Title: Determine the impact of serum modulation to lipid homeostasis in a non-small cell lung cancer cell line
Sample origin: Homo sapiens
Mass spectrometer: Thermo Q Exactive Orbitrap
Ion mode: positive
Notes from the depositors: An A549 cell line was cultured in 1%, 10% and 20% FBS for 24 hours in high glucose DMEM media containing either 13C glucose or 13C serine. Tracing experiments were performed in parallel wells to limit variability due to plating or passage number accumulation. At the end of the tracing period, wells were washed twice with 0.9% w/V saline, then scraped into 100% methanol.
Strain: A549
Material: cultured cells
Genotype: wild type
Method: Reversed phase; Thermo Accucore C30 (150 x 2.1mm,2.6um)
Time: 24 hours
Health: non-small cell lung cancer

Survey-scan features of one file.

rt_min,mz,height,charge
23.88,796.738,2.1e6,1
23.88,874.785,1.7e6,-
23.88,903.811,1.5e6,1
24.06,893.833,1.0e7,1
24.06,898.788,1.1e6,1
24.14,865.795,1.3e6,1
24.15,841.801,2.3e7,1
24.15,846.756,2.5e6,1
24.16,953.827,4.4e6,1
24.16,963.859,1.1e6,1
24.18,919.848,6.2e6,1
24.18,950.817,1.4e6,1
24.19,929.825,1.5e6,1
24.22,927.812,1.6e6,1
24.22,937.846,1.2e6,1
24.24,867.817,1.6e7,1
24.24,872.772,1.8e6,1
24.44,955.842,1.5e6,1
24.46,905.826,1.0e7,1
24.46,902.816,4.5e6,1
24.47,913.852,1.2e6,1
24.49,876.801,9.7e6,1
24.49,887.837,8.6e6,1
24.49,885.831,6.1e6,1
24.49,883.824,4.1e6,1
24.49,884.766,1.4e6,1
24.50,891.850,7.3e6,1
24.51,879.811,1.8e7,1
24.51,895.863,2.6e6,1
24.51,899.877,1.6e6,1
24.54,863.829,8.8e6,1
24.54,853.796,8.7e6,1
24.54,861.822,7.9e6,1
24.54,867.842,5.7e6,1
24.54,859.815,5.5e6,1
24.54,850.786,5.4e6,1
24.54,871.855,4.6e6,1
24.54,875.869,3.1e6,1
24.54,857.809,2.9e6,-
24.54,858.812,2.7e6,-
